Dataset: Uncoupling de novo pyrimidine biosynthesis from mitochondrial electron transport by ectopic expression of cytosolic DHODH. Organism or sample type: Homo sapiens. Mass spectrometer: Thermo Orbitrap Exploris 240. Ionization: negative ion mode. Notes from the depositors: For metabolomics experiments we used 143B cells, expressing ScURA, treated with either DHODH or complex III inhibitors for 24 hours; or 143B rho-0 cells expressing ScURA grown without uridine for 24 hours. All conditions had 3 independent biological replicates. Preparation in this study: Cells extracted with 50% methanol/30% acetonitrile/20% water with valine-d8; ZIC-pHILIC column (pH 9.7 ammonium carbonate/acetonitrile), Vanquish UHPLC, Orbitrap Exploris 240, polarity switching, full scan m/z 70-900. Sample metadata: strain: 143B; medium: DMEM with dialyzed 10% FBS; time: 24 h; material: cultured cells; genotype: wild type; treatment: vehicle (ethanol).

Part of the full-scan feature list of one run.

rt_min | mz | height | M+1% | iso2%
1.36 | 552.272 | 1.7e5 | - | -
1.38 | 211.134 | 4.2e5 | - | -
1.38 | 296.259 | 2.8e5 | - | -
1.38 | 241.072 | 2.2e5 | - | -
1.38 | 225.150 | 1.9e5 | - | -
1.38 | 294.244 | 1.7e5 | - | -
1.39 | 205.160 | 4.9e5 | - | -
1.39 | 667.190 | 4.9e5 | - | -
1.39 | 226.864 | 4.8e5 | - | -
1.39 | 162.982 | 4.2e5 | - | -
1.39 | 265.181 | 3.8e5 | - | -
1.39 | 396.086 | 3.5e5 | - | -
1.39 | 213.186 | 2.7e5 | - | -
1.39 | 385.165 | 1.5e5 | - | -
1.41 | 282.098 | 1.5e6 | 18 | -
1.41 | 61.000 | 6.0e5 | - | -
1.41 | 239.060 | 5.9e5 | - | -
1.41 | 60.986 | 3.9e5 | - | -
1.41 | 265.108 | 2.9e5 | - | -
1.41 | 223.028 | 2.5e5 | - | -
1.41 | 529.276 | 2.4e5 | - | -
1.41 | 582.341 | 2.3e5 | - | -
1.41 | 269.249 | 2.3e5 | - | -
1.41 | 71.014 | 1.8e5 | - | -
1.42 | 143.108 | 5.5e5 | - | -
1.42 | 212.075 | 4.0e5 | - | -
1.42 | 199.134 | 3.1e5 | - | -
1.42 | 500.278 | 2.9e5 | - | -
1.42 | 544.179 | 2.2e5 | - | -
1.42 | 239.093 | 1.7e5 | - | -
1.44 | 339.181 | 7.0e5 | - | -
1.44 | 243.171 | 5.2e5 | - | -
1.44 | 312.254 | 4.2e5 | - | -
1.44 | 194.082 | 2.7e5 | - | -
1.44 | 235.171 | 1.5e5 | - | -
1.45 | 242.176 | 1.9e6 | - | -
1.45 | 165.041 | 1.6e6 | - | -
1.45 | 166.040 | 2.5e5 | - | -
1.45 | 237.113 | 2.2e5 | - | -
1.45 | 177.092 | 1.5e5 | - | -
